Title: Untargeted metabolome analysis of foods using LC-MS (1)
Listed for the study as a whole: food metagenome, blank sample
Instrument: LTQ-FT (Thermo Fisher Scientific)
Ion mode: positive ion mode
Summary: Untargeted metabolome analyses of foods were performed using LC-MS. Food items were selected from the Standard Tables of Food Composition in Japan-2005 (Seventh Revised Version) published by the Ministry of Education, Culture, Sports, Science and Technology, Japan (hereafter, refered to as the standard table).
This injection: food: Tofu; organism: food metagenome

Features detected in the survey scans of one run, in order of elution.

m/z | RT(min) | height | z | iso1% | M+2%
394.874 | 10.97 | 6.3e4 | - | - | -
850.722 | 10.97 | 5.8e4 | - | - | -
951.202 | 10.97 | 5.8e4 | - | - | -
766.760 | 10.97 | 5.6e4 | - | - | -
934.684 | 10.97 | 5.3e4 | 1 | 35 | -
394.612 | 10.97 | 4.3e4 | - | - | -
1002.672 | 10.97 | 4.0e4 | - | - | -
530.849 | 10.97 | 3.9e4 | - | - | -
1103.149 | 10.97 | 3.9e4 | - | - | -
564.795 | 10.97 | 3.7e4 | - | - | -
1171.138 | 10.97 | 3.6e4 | - | - | -
884.668 | 10.97 | 3.4e4 | - | - | -
1018.647 | 10.97 | 3.4e4 | - | - | -
527.159 | 10.97 | 3.4e4 | - | - | -
736.909 | 10.97 | 2.9e4 | - | - | -
902.737 | 10.97 | 2.9e4 | - | - | -
460.384 | 10.97 | 2.8e4 | - | - | -
632.783 | 10.97 | 2.7e4 | - | - | -
970.725 | 10.97 | 2.6e4 | - | - | -
1113.243 | 10.97 | 2.5e4 | - | - | -
652.948 | 10.97 | 2.3e4 | - | - | -
611.120 | 10.97 | 2.2e4 | - | - | -
546.823 | 11.00 | 1.0e5 | - | - | -
478.836 | 11.00 | 9.1e4 | - | - | -
326.887 | 11.00 | 9.0e4 | - | - | -
258.899 | 11.00 | 8.7e4 | - | - | -
814.682 | 11.00 | 8.4e4 | - | - | -
782.734 | 11.00 | 7.6e4 | - | - | -
698.772 | 11.00 | 7.2e4 | - | - | -
950.659 | 11.00 | 5.8e4 | - | - | -
648.757 | 11.00 | 4.8e4 | - | - | -
800.706 | 11.00 | 4.7e4 | - | - | -
512.782 | 11.00 | 4.6e4 | - | - | -
918.709 | 11.00 | 4.5e4 | - | - | -
868.694 | 11.00 | 4.0e4 | - | - | -
242.925 | 11.00 | 4.0e4 | - | - | -
816.680 | 11.00 | 3.9e4 | - | - | -
584.960 | 11.00 | 3.6e4 | - | - | -
1034.620 | 11.00 | 3.4e4 | - | - | -
344.859 | 11.00 | 3.2e4 | - | - | -
600.933 | 11.00 | 2.7e4 | - | - | -
1052.591 | 11.00 | 2.6e4 | - | - | -
433.011 | 11.00 | 2.5e4 | - | - | -
1035.164 | 11.00 | 2.5e4 | - | - | -
480.834 | 11.00 | 2.4e4 | - | - | -
916.615 | 11.00 | 2.4e4 | - | - | -
904.832 | 11.00 | 2.2e4 | - | - | -
1255.100 | 11.00 | 2.1e4 | - | - | -
662.733 | 11.02 | 1.0e5 | - | - | -
714.747 | 11.02 | 9.9e4 | - | - | -
358.835 | 11.02 | 9.2e4 | - | - | -
746.694 | 11.02 | 8.3e4 | - | - | -
594.745 | 11.02 | 7.8e4 | - | - | -
866.696 | 11.02 | 7.3e4 | - | - | -
898.644 | 11.02 | 6.6e4 | - | - | -
882.670 | 11.02 | 6.5e4 | - | - | -
830.656 | 11.02 | 5.3e4 | - | - | -
966.633 | 11.02 | 5.3e4 | - | - | -
716.744 | 11.02 | 5.3e4 | - | - | -
526.758 | 11.02 | 5.0e4 | - | - | -
664.731 | 11.02 | 4.2e4 | - | - | -
190.912 | 11.02 | 4.0e4 | - | - | -
496.808 | 11.02 | 3.6e4 | - | - | -
1050.595 | 11.02 | 3.5e4 | - | - | -
748.692 | 11.02 | 3.2e4 | - | - | -
190.911 | 11.02 | 3.1e4 | - | - | -
952.657 | 11.02 | 3.0e4 | - | - | -
982.606 | 11.02 | 2.9e4 | - | - | -
1086.633 | 11.02 | 2.9e4 | - | - | -
528.756 | 11.02 | 2.9e4 | - | - | -
596.743 | 11.02 | 2.6e4 | - | - | -
412.846 | 11.02 | 2.6e4 | - | - | -
680.705 | 11.02 | 2.4e4 | - | - | -
914.617 | 11.02 | 2.3e4 | - | - | -
764.666 | 11.02 | 2.3e4 | - | - | -
548.822 | 11.02 | 2.2e4 | - | - | -
613.857 | 11.05 | 8.9e4 | - | - | -
789.236 | 11.05 | 7.1e4 | - | - | -
442.796 | 11.05 | 7.0e4 | - | - | -
678.707 | 11.05 | 6.8e4 | - | - | -
290.847 | 11.05 | 4.6e4 | - | - | -
580.770 | 11.05 | 4.2e4 | - | - | -
424.984 | 11.05 | 4.1e4 | - | - | -
428.820 | 11.05 | 3.8e4 | - | - | -
762.668 | 11.05 | 3.3e4 | - | - | -
832.654 | 11.05 | 3.1e4 | - | - | -
360.833 | 11.05 | 2.7e4 | - | - | -
444.794 | 11.05 | 2.6e4 | - | - | -
1145.061 | 11.07 | 1.1e5 | 1 | 37 | -
394.626 | 11.07 | 5.1e4 | - | - | -
793.927 | 11.07 | 4.7e4 | 1 | 52 | -
1104.904 | 11.07 | 4.1e4 | - | - | -
835.909 | 11.07 | 4.0e4 | - | - | -
460.394 | 11.07 | 3.9e4 | - | - | -
610.719 | 11.07 | 3.8e4 | - | - | -
502.246 | 11.07 | 3.5e4 | - | - | -
1129.084 | 11.07 | 3.3e4 | - | - | -
519.585 | 11.07 | 2.4e4 | 2 | 79 | -
964.821 | 11.10 | 9.7e4 | - | - | -
1061.099 | 11.10 | 9.4e4 | 1 | 32 | -
825.188 | 11.10 | 9.2e4 | 1 | 22 | -
962.240 | 11.10 | 8.6e4 | - | - | -
1244.996 | 11.10 | 7.0e4 | 1 | 53 | 56
977.137 | 11.10 | 6.4e4 | 1 | 39 | -
841.122 | 11.10 | 6.1e4 | - | - | -
1229.023 | 11.10 | 5.9e4 | 1 | 61 | -
394.621 | 11.10 | 5.3e4 | - | - | -
1135.028 | 11.10 | 4.9e4 | - | - | -
424.979 | 11.10 | 4.9e4 | - | - | -
1328.957 | 11.10 | 3.8e4 | - | - | -
1015.274 | 11.10 | 3.7e4 | - | - | -
1312.982 | 11.10 | 3.3e4 | - | - | -
801.914 | 11.10 | 3.2e4 | - | - | -
767.920 | 11.10 | 3.0e4 | - | - | -
947.286 | 11.10 | 2.9e4 | - | - | -
520.211 | 11.10 | 2.7e4 | - | - | -
1118.861 | 11.10 | 2.7e4 | - | - | -
562.510 | 11.10 | 2.6e4 | - | - | -
809.902 | 11.10 | 2.4e4 | - | - | -
368.316 | 11.10 | 2.3e4 | - | - | -
1059.052 | 11.13 | 8.2e4 | 1 | 67 | -
517.715 | 11.13 | 7.4e4 | - | - | -
516.971 | 11.13 | 6.9e4 | - | - | -
967.104 | 11.13 | 6.4e4 | - | - | -
1051.066 | 11.13 | 5.6e4 | 1 | 74 | -
863.324 | 11.13 | 5.4e4 | 1 | 47 | -
381.079 | 11.13 | 4.3e4 | - | - | -
1043.079 | 11.13 | 4.2e4 | - | - | -
1101.034 | 11.13 | 4.1e4 | 1 | 110 | -
1001.099 | 11.13 | 3.3e4 | 1 | 64 | -
1031.248 | 11.13 | 3.3e4 | - | - | -
1423.427 | 11.13 | 3.3e4 | - | - | -
792.144 | 11.13 | 3.2e4 | - | - | -
1344.934 | 11.13 | 3.0e4 | - | - | -
1113.258 | 11.13 | 2.7e4 | - | - | -
448.537 | 11.13 | 2.2e4 | - | - | -
933.109 | 11.16 | 8.9e4 | 2 | 57 | -
975.091 | 11.16 | 8.8e4 | 2 | 65 | -
1017.072 | 11.16 | 7.9e4 | 2 | 77 | -
708.182 | 11.16 | 7.8e4 | - | - | -
1260.971 | 11.16 | 7.5e4 | - | - | -
1148.267 | 11.16 | 5.4e4 | 2 | 90 | -
1190.250 | 11.16 | 5.4e4 | 2 | 72 | -
879.298 | 11.16 | 5.0e4 | - | - | -
1009.586 | 11.16 | 5.0e4 | - | - | -
891.130 | 11.16 | 4.9e4 | - | - | -
857.098 | 11.16 | 4.9e4 | - | - | -
839.159 | 11.16 | 4.6e4 | - | - | -
1106.285 | 11.16 | 4.5e4 | 1 | 58 | -
1059.555 | 11.16 | 4.0e4 | 2 | 138 | -
1262.965 | 11.16 | 3.3e4 | - | - | -
1067.538 | 11.16 | 2.9e4 | 2 | 189 | -
1224.743 | 11.16 | 2.8e4 | - | - | -
857.633 | 11.16 | 2.8e4 | - | - | -
1143.014 | 11.16 | 2.7e4 | 1 | 115 | -
213.075 | 11.16 | 2.5e4 | - | - | -
941.598 | 11.18 | 8.6e4 | 1 | 53 | -
1124.107 | 11.18 | 8.2e4 | - | - | -
865.122 | 11.18 | 8.1e4 | 2 | 68 | -
519.210 | 11.18 | 6.7e4 | - | - | -
1127.631 | 11.18 | 6.7e4 | - | - | -
610.563 | 11.18 | 5.9e4 | - | - | -
1381.110 | 11.18 | 5.9e4 | - | - | -
1075.027 | 11.18 | 5.4e4 | 1 | 65 | -
1025.562 | 11.18 | 5.2e4 | - | - | -
1232.228 | 11.18 | 4.3e4 | 1 | 60 | -
483.720 | 11.18 | 4.3e4 | - | - | -
561.631 | 11.18 | 3.3e4 | - | - | -
482.423 | 11.18 | 2.9e4 | - | - | -
1129.402 | 11.18 | 2.9e4 | - | - | -
518.088 | 11.18 | 2.6e4 | - | - | -
1025.004 | 11.18 | 2.5e4 | - | - | -
825.146 | 11.18 | 2.5e4 | - | - | -
297.036 | 11.18 | 2.3e4 | - | - | -
749.420 | 11.18 | 2.3e4 | - | - | -
1358.173 | 11.18 | 2.2e4 | 1 | 119 | -
1156.254 | 11.21 | 6.8e4 | 2 | 100 | -
1067.040 | 11.21 | 6.7e4 | 1 | 82 | -
983.580 | 11.21 | 6.3e4 | 2 | 124 | -
949.586 | 11.21 | 6.2e4 | 2 | 140 | -
613.863 | 11.21 | 6.1e4 | - | - | -
1033.047 | 11.21 | 5.7e4 | 2 | 72 | -
1208.955 | 11.21 | 5.5e4 | - | - | -
1125.867 | 11.21 | 5.4e4 | - | - | -
846.068 | 11.21 | 5.2e4 | - | - | -
206.886 | 11.21 | 4.9e4 | - | - | -
615.791 | 11.21 | 4.4e4 | - | - | -
1353.990 | 11.21 | 4.3e4 | - | - | -
611.602 | 11.21 | 3.2e4 | - | - | -
1210.953 | 11.21 | 3.1e4 | - | - | -
518.461 | 11.21 | 3.1e4 | - | - | -
1274.711 | 11.21 | 2.5e4 | 2 | 160 | -
449.940 | 11.21 | 2.3e4 | - | - | -
562.950 | 11.24 | 9.9e4 | - | - | -
915.090 | 11.24 | 9.5e4 | - | - | -
916.088 | 11.24 | 9.0e4 | - | - | -
907.605 | 11.24 | 8.2e4 | 2 | 98 | -
1120.604 | 11.24 | 7.7e4 | - | - | -
561.193 | 11.24 | 7.5e4 | - | - | -
1240.216 | 11.24 | 7.1e4 | 1 | 58 | -
